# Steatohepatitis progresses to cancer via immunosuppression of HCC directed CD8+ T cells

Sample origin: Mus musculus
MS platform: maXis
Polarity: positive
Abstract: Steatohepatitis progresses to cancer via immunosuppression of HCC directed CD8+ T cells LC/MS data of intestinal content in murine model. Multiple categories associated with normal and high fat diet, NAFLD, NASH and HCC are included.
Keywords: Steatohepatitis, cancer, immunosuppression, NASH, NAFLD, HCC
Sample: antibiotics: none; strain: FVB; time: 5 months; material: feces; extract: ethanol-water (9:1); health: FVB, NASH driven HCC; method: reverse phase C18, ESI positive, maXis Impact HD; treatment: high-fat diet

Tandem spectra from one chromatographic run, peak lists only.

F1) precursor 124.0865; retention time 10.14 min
strong (>30%): 124.0866
weak (<5%): 83.0523

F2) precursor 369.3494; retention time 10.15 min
strong (>30%): 369.3481
medium (5-30%): 86.0970 149.1276 161.1311 189.1596 203.1781 215.1810 229.1882 257.2227 313.2874

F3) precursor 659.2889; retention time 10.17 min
strong (>30%): 339.2862 659.2864
medium (5-30%): 340.2889 639.3122
weak (<5%): 341.2968 347.2544 363.2152 638.3011 640.3107 657.4861

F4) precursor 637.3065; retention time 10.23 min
strong (>30%): 337.0217 581.2408 637.3049
medium (5-30%): 147.1168 239.0463 393.0848 394.0806 525.1780 526.1910 582.2462

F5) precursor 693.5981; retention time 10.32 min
strong (>30%): 351.2850 365.3020
medium (5-30%): 352.2873 366.3057
weak (<5%): 363.2836 367.3100

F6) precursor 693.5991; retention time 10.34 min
strong (>30%): 351.2856 365.3014
medium (5-30%): 352.2881 363.2857 366.3035
weak (<5%): 353.2927

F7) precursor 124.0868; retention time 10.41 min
strong (>30%): 124.0869
weak (<5%): 107.0558

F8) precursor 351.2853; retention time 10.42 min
strong (>30%): 351.2849
medium (5-30%): 349.2698

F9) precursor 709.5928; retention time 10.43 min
strong (>30%): 351.2858
medium (5-30%): 352.2875 365.3001 366.3042 381.2939
weak (<5%): 353.2937

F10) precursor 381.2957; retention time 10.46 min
strong (>30%): 381.2940
medium (5-30%): 189.0051 203.0222 339.1827 357.1902 359.1822 361.2951 361.3242 379.2792 379.3271

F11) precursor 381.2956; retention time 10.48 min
strong (>30%): 381.2964
medium (5-30%): 97.1038 189.0042 339.1823 357.1923 358.1956 359.1925 361.3234 379.2810 379.3337

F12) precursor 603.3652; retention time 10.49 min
strong (>30%): 603.3633
medium (5-30%): 600.4387 601.4003 601.4382
weak (<5%): 167.9933 184.0676 204.1023 339.2212 347.2970 601.5121

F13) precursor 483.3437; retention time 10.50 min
strong (>30%): 483.3432
medium (5-30%): 481.3616
weak (<5%): 97.1059 153.0927 214.1012 329.2367 440.9327 474.8488 480.3070 480.3609

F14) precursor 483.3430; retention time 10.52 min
strong (>30%): 483.3431
medium (5-30%): 481.3626
weak (<5%): 191.1038 217.1883 313.2695 322.2509 351.2828 432.4623 480.3116 480.3431

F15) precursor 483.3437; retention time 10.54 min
strong (>30%): 481.3635 483.3436
weak (<5%): 155.0083 163.0763 206.0956 219.0959 322.2523 388.3325 445.3421 481.2761

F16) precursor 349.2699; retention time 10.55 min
strong (>30%): 349.2702
weak (<5%): 347.2526

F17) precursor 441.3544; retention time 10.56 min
strong (>30%): 441.3531
medium (5-30%): 165.0927
weak (<5%): 81.0715 95.0846 116.0743 118.0895 119.0880 427.3564 439.3214 439.3566

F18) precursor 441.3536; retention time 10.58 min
strong (>30%): 441.3535
medium (5-30%): 165.0880 439.3533
weak (<5%): 118.0861 161.1306 163.1494 219.1434 246.1581 301.2143 427.3613

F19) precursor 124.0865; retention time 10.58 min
strong (>30%): 124.0856
weak (<5%): 83.0636

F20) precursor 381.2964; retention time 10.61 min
strong (>30%): 357.1916 379.3236 381.2952
medium (5-30%): 86.0969 119.0912 187.0072 339.1824 359.1967 361.3152 379.2813

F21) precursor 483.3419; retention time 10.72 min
strong (>30%): 483.3422
medium (5-30%): 481.3615
weak (<5%): 95.0864 109.0999 201.1642 258.1623 313.2684 379.3358 417.3233 465.3600

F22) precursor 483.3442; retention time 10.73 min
strong (>30%): 481.3636 483.3429
medium (5-30%): 481.2568
weak (<5%): 106.0637 202.1214 258.1510 352.1171 463.3382 467.3208 467.3626

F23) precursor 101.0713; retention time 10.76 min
strong (>30%): 101.0707
medium (5-30%): 88.9987

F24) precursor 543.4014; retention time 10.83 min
strong (>30%): 541.3840 543.4006
medium (5-30%): 189.1209 219.1348 290.1795 525.3818 540.3729 540.4800 541.4614
weak (<5%): 505.2963

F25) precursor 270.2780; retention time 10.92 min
strong (>30%): 270.2808
medium (5-30%): 121.1004 186.9370 241.1111 253.1434 255.1513
weak (<5%): 135.9601 145.0637 211.1293 251.1657

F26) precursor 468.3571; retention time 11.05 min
strong (>30%): 468.3573
medium (5-30%): 165.0895 183.0417 373.3236 465.3696 465.4332 466.3708
weak (<5%): 117.9602 253.1356 401.3133

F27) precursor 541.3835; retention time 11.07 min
strong (>30%): 539.3342 541.3834
medium (5-30%): 290.1812
weak (<5%): 191.1015 234.0818 235.0897 289.1758 521.4008 523.3835 525.3942

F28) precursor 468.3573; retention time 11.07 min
strong (>30%): 468.3574
medium (5-30%): 165.0906 166.0950 305.2851 465.3717 466.3745
weak (<5%): 179.1054 218.1234 419.3247 431.3848

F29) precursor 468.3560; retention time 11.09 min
strong (>30%): 468.3548
medium (5-30%): 95.0871 165.0897 451.3126 465.3754
weak (<5%): 155.0093 183.0441 246.1563 373.3211 430.3731

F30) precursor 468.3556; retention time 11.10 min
strong (>30%): 468.3565
medium (5-30%): 465.3739 466.3773
weak (<5%): 93.0629 183.0465 305.2797 346.3430 355.3413 377.3401 451.3215

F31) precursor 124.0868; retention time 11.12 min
strong (>30%): 124.0862
weak (<5%): 96.0416

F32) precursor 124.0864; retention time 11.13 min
strong (>30%): 124.0384 124.0862
medium (5-30%): 123.0536 123.0870
weak (<5%): 123.0191 123.8461 124.1649

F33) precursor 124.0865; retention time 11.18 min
strong (>30%): 124.0386 124.0864
medium (5-30%): 123.0904
weak (<5%): 123.0689 123.8430

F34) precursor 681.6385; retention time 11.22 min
strong (>30%): 367.3177 538.5184
medium (5-30%): 368.3188 539.5222 679.5399
weak (<5%): 312.2880 337.3077 365.2982 540.5251

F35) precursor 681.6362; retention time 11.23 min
strong (>30%): 367.3171 538.5203 539.5184
medium (5-30%): 312.2866 368.3187 540.5255 679.5374
weak (<5%): 520.5114 663.4556 679.4398

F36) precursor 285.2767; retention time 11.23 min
strong (>30%): 285.2739
medium (5-30%): 75.0450 83.0869 89.0601 97.1012 108.0877 114.0631 199.0826 242.1017 242.1576

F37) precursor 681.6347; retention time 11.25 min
strong (>30%): 367.3163 538.5187
medium (5-30%): 368.3204 539.5228 679.5384
weak (<5%): 294.2761 312.2870 365.3014 369.3227 520.5077

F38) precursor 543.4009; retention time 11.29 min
strong (>30%): 541.3783 543.3996
weak (<5%): 225.1629 262.1541 302.2192 527.4053 540.3776

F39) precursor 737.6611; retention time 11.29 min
strong (>30%): 367.3162 393.3311
medium (5-30%): 368.3186 394.3353
weak (<5%): 184.0712 391.3139 395.3347 734.5663

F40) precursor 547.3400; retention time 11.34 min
strong (>30%): 545.4164 547.3392
medium (5-30%): 544.4047
weak (<5%): 81.0734 135.1173 142.9363 526.3958 527.4055 529.4328 531.4382

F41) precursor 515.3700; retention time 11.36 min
strong (>30%): 513.3542 515.3701
medium (5-30%): 262.1568 499.3740 501.3974 512.3297 513.3091
weak (<5%): 403.2053 477.3903 512.3745

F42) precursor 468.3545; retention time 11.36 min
strong (>30%): 465.3658 468.3576
medium (5-30%): 89.0572 186.0620 257.1913 274.1891 433.3172 449.3673 450.3826 466.3656

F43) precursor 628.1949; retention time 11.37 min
strong (>30%): 223.0628 225.0429 285.0088 299.0593 355.0682 371.1014 372.0985 445.1193
medium (5-30%): 356.0681 373.0990

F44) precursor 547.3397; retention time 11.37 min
strong (>30%): 544.4029 545.4147 547.3384
medium (5-30%): 527.4062 544.3593
weak (<5%): 135.1177 142.9366 171.1177 279.2288 529.4194

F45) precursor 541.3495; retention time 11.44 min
strong (>30%): 541.3494
medium (5-30%): 234.0842
weak (<5%): 175.0680 197.0807 233.0767 235.0911 503.4043 525.3841 539.3323 539.3748

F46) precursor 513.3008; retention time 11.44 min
strong (>30%): 513.2996
medium (5-30%): 142.9381 457.2353 511.2800
weak (<5%): 160.9468 235.0931 458.2403 510.5182 510.5436 511.3369

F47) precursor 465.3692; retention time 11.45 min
strong (>30%): 465.3703
medium (5-30%): 132.0975 449.3672 462.3522 462.4016 463.3344 463.3530
weak (<5%): 109.1055 251.1935 408.3716

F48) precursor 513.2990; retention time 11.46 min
strong (>30%): 513.2985
medium (5-30%): 142.9370 202.0919
weak (<5%): 277.2079 369.3488 457.2278 477.3831 498.3926 511.2803 511.3371

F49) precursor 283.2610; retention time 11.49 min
strong (>30%): 97.1076 121.1005 151.1449 219.2044 220.2084 227.1962 237.2068 253.0084 268.1295 279.8935

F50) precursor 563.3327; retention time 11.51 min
strong (>30%): 563.3327
medium (5-30%): 560.3935 561.4077 561.4897
weak (<5%): 223.1669 307.2731 529.4208 547.4352 560.4719 561.2808

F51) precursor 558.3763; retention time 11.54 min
strong (>30%): 197.0784 541.3625 555.4030 556.4047
medium (5-30%): 81.0725 175.1465 198.0820 231.1004 253.1285 558.3698

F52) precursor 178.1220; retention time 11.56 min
strong (>30%): 178.1240
medium (5-30%): 94.0401 102.1017 119.0449 124.0534 139.0916

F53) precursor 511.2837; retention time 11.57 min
strong (>30%): 142.9377 508.5458 509.5461
medium (5-30%): 256.2649 284.2909 285.2965 493.3869 508.4381 509.3541 509.3850

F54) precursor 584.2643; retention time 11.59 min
strong (>30%): 299.1363
medium (5-30%): 286.1262 300.1393 581.4342 582.5209
weak (<5%): 225.1010 227.1121 240.1279 301.1460 565.4020

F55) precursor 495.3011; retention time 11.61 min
strong (>30%): 495.2976
weak (<5%): 126.0213 163.1474 203.1398 277.1744 457.3810 474.3118 475.3733 493.3851 493.4517

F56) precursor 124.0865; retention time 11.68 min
strong (>30%): 124.0864
medium (5-30%): 124.0397
weak (<5%): 123.0909 123.9616

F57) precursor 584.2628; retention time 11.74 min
strong (>30%): 286.1286 299.1381
medium (5-30%): 184.1065 211.0854 269.0985 271.1062 300.1440 581.4231 582.3806 584.2608

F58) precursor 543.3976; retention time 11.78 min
strong (>30%): 541.3884 543.3990
medium (5-30%): 177.0855 191.1030 290.1802
weak (<5%): 188.1597 303.2935 347.2523 441.3846 487.2980

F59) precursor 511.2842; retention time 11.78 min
strong (>30%): 142.9382 508.5476 509.5457
medium (5-30%): 256.2618 464.3805 491.4068 511.2852
weak (<5%): 160.9464 284.2956 463.3736

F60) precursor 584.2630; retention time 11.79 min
strong (>30%): 299.1395 584.2607
medium (5-30%): 137.1328 271.1417 284.1127 286.1302 300.1445 521.3879 581.4323 582.4392

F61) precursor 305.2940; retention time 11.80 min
strong (>30%): 305.2949
medium (5-30%): 123.0919
weak (<5%): 147.1130 184.8818 197.0563 206.1814 220.1756 241.1908 245.1245 294.1776

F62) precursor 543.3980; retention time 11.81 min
strong (>30%): 541.3858 543.3985
medium (5-30%): 191.1030 221.1151 505.4220 540.3698
weak (<5%): 219.1691 290.1862 487.2991 541.2749

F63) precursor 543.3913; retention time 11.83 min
strong (>30%): 541.3873
medium (5-30%): 191.1043 197.0813 290.1833 487.3024
weak (<5%): 177.0864 317.2073 347.2890 441.3657 523.4548

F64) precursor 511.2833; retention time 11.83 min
strong (>30%): 142.9385 508.5427 509.5435
medium (5-30%): 139.0751 160.9458 463.3730 464.3846 511.2823
weak (<5%): 144.9348 284.2935

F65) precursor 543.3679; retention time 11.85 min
strong (>30%): 541.3826 543.3701
medium (5-30%): 191.1016 197.0744 290.1789
weak (<5%): 233.1103 251.1955 505.4230 540.4141 541.4687

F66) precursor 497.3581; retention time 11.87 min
strong (>30%): 497.3589
medium (5-30%): 303.2256 304.2374 463.3860 494.5633 495.3363 495.4229 495.5624
weak (<5%): 214.1445 301.2161

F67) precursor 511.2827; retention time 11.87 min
strong (>30%): 142.9366 508.5438 509.5463
medium (5-30%): 257.2622 279.2307 463.3769 464.3827 511.2838
weak (<5%): 127.0744 256.2585

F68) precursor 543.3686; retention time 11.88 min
strong (>30%): 541.3859 543.3687
medium (5-30%): 290.1850
weak (<5%): 191.1055 234.0835 235.0959 291.1934 526.4254 529.4106 540.3664

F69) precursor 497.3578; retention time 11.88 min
strong (>30%): 494.5600 497.3557
medium (5-30%): 126.0319 155.0120 303.2310 449.3616 477.3978 494.3818 495.3497 495.5631

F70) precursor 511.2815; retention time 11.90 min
strong (>30%): 142.9382 508.5439 509.5472
medium (5-30%): 256.2610 463.3800 511.2807
weak (<5%): 95.0861 121.1013 167.0719 464.3667

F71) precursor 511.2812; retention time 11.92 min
strong (>30%): 142.9379 508.5447 509.5502
medium (5-30%): 207.1707 256.2627 279.2284 389.3025 463.3763 509.3542 511.2845

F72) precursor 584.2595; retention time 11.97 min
strong (>30%): 286.1321 299.1364 584.2588
medium (5-30%): 189.1633 212.1272 271.1433 300.1423 581.4105 582.3788 582.4296

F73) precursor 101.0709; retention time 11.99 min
strong (>30%): 101.0709
medium (5-30%): 98.0111

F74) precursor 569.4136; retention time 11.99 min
strong (>30%): 567.4030 569.4152
medium (5-30%): 133.0969 250.2521 290.1794 427.3192 531.4361 549.4384 566.3922 566.4810

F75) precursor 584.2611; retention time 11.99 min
strong (>30%): 286.1306 299.1353 300.1385 581.4089 584.2632
medium (5-30%): 135.1153 211.0817 275.1956 367.3580 582.4070

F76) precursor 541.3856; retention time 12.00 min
strong (>30%): 541.3851
medium (5-30%): 503.4068 505.4194 538.3898 539.3981
weak (<5%): 173.0942 191.0993 219.1004 521.4200 526.4625

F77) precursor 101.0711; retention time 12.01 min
strong (>30%): 101.0710
medium (5-30%): 88.5042

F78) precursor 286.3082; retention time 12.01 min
strong (>30%): 286.3046
medium (5-30%): 211.8790 235.8937 238.8836 243.1062 249.1853 257.9590 261.8887 271.1669 284.2894

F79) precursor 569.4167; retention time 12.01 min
strong (>30%): 567.4016 569.4152
medium (5-30%): 207.1685 234.0832 238.2529 288.1625 531.4370 555.4391 566.3985
weak (<5%): 191.1031

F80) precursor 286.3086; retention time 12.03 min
strong (>30%): 286.3062
medium (5-30%): 116.9754 148.1247 214.1072 217.1410 238.8811 246.1062 261.8929 263.8903 284.2757

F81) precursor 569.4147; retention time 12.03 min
strong (>30%): 567.3999 569.4188
medium (5-30%): 205.1534 533.4587 566.4385 566.4767
weak (<5%): 95.0917 191.1047 530.4788 566.3876

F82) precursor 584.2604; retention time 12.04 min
strong (>30%): 299.1364 584.2614
medium (5-30%): 95.0879 111.1175 227.1150 286.1332 300.1399 300.1914 581.4200 582.4472

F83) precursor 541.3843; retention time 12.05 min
strong (>30%): 541.3848
medium (5-30%): 503.4045 505.4279 538.3928 539.4062
weak (<5%): 147.0814 163.0725 233.1120 251.2023 526.4786

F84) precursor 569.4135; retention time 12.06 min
strong (>30%): 567.4039 569.4167
medium (5-30%): 234.0830 252.2703 409.3196 441.3018 487.4097 531.4427 551.4097 555.4422

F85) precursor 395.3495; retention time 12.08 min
strong (>30%): 395.3472
weak (<5%): 97.0670 135.1157 219.1401 266.2819 342.8146 375.3319 375.4003 380.2990 393.3219

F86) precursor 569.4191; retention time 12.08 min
strong (>30%): 567.4006 569.4150
medium (5-30%): 159.1149 234.0847 253.2168 320.2287 423.3760 531.4430 567.3436 567.4939

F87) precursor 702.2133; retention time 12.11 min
strong (>30%): 223.0619 299.0591 355.0681 371.1009 372.0985 445.1169
medium (5-30%): 225.0430 285.0065 356.0669 359.0251

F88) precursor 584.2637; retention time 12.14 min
strong (>30%): 299.1371 584.2587
medium (5-30%): 145.1035 212.1273 271.1439 286.1309 300.1415 581.4095 582.3734 582.4290

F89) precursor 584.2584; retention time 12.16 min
strong (>30%): 299.1375
medium (5-30%): 227.1138 239.1210 271.1455 286.1278 300.1418 527.4880 581.4161 582.4521 584.2597

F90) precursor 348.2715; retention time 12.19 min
strong (>30%): 106.0665
medium (5-30%): 107.0664 331.3075 348.2744
weak (<5%): 83.0868 141.1245 149.0990 205.1785 217.1548 329.2914

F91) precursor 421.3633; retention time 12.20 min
strong (>30%): 421.3645
medium (5-30%): 121.0545 129.0948 177.0975 203.0436 255.2364 268.2931 284.8502 376.2616 378.7946

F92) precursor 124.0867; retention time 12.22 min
strong (>30%): 124.0861
medium (5-30%): 123.0903 124.0384
weak (<5%): 123.8985

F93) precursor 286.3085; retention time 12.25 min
strong (>30%): 257.2412 286.3071
medium (5-30%): 85.1051 89.0579 172.1113 217.0294 233.9066 237.1744 258.2560 261.8952

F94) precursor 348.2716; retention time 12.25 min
strong (>30%): 106.0640 331.3041
medium (5-30%): 83.0854 105.0449 107.0698 108.0688 173.0975 213.1571 247.7606 328.7614

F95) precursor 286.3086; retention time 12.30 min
strong (>30%): 286.3092
medium (5-30%): 75.0456 149.0090 195.1369 228.8854 240.2355 243.8796 257.2493 261.8885 275.2546

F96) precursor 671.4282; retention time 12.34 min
strong (>30%): 671.4284
medium (5-30%): 668.4898 668.5666 669.5013
weak (<5%): 123.0774 165.1582 213.1451 258.0777 415.3032 620.0047

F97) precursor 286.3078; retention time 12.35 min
strong (>30%): 286.3086
medium (5-30%): 85.1032 119.0838 230.8639 251.9161 257.2389 263.8929 284.2930
weak (<5%): 275.2593 283.8080

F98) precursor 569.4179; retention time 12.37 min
strong (>30%): 569.4160
medium (5-30%): 191.1038 567.4047
weak (<5%): 189.1234 264.2787 279.2297 290.1790 291.1837 531.4399 554.4371

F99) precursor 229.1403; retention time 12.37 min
strong (>30%): 229.1378
medium (5-30%): 117.9801 119.9504 121.1565 153.0467 205.9808
weak (<5%): 163.9642

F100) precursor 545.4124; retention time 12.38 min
strong (>30%): 543.3972 545.4193
medium (5-30%): 119.0831 135.1163 143.0690 163.1510 531.4374 542.3848 543.4695 543.5101

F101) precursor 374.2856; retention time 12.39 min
strong (>30%): 106.0653
medium (5-30%): 362.3420 374.2819
weak (<5%): 123.0840 181.0454 271.9677 322.0992 334.3506 349.3020 372.2729

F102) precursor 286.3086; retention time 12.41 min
strong (>30%): 286.3078
medium (5-30%): 261.8932
weak (<5%): 212.8836 220.8413 221.0539 258.2477 268.3023 279.9089 281.9021 284.2949

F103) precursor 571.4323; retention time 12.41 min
strong (>30%): 569.4174 571.4313
medium (5-30%): 191.1041 290.1817 568.4083
weak (<5%): 219.0983 262.1474 302.2216 568.5551 569.5305

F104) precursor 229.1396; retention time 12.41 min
strong (>30%): 229.1387
medium (5-30%): 103.9606 125.0943 131.0652 163.9604 170.0473 173.1041 189.1169 190.0934 191.1186

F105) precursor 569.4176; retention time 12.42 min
strong (>30%): 569.4167
medium (5-30%): 567.3931 567.4359
weak (<5%): 164.9212 191.1028 290.1828 549.4424 553.4298 566.4343 567.5024

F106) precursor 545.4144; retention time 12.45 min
strong (>30%): 543.3981 545.4153
medium (5-30%): 341.2458 433.3202 526.4777 542.3854 543.4756 543.5283
weak (<5%): 529.4322 531.4327

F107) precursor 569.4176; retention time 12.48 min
strong (>30%): 569.4166
medium (5-30%): 290.1820
weak (<5%): 121.1051 191.1030 192.1061 264.2641 531.4414 566.4171 567.4069 567.4975

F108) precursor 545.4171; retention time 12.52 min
strong (>30%): 543.3978 545.4153
medium (5-30%): 207.1761 542.3994 543.2409 543.4755
weak (<5%): 81.0717 514.3994 516.4772 542.5114

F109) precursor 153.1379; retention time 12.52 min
strong (>30%): 153.1376
medium (5-30%): 135.9254

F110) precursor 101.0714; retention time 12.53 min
strong (>30%): 101.0703
medium (5-30%): 98.0051

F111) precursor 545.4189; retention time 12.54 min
strong (>30%): 543.4011 545.4160
medium (5-30%): 542.5067 543.4703 543.5238
weak (<5%): 149.1314 219.1544 524.4976 525.5130 542.4370

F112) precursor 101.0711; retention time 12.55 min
strong (>30%): 101.0710
weak (<5%): 98.0103

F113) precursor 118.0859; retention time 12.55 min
strong (>30%): 118.0869
medium (5-30%): 101.0630

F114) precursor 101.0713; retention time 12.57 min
strong (>30%): 101.0711
medium (5-30%): 91.2944

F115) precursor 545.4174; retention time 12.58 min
strong (>30%): 543.4025 545.4160
medium (5-30%): 389.3482 543.4633 543.5253
weak (<5%): 180.0756 290.1867 516.4818 524.5134 542.4352

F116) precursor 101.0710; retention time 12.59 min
strong (>30%): 101.0716
medium (5-30%): 98.0056

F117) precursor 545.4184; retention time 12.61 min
strong (>30%): 543.4009 545.4188
medium (5-30%): 270.2758 506.4858 524.5056 542.4588 542.5076 543.4673 543.5140
weak (<5%): 527.5063

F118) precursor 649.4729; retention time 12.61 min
strong (>30%): 647.5171 649.4763
medium (5-30%): 101.0708 233.9350 254.9639 509.4580 646.4408 646.5091 647.4480
weak (<5%): 115.9638
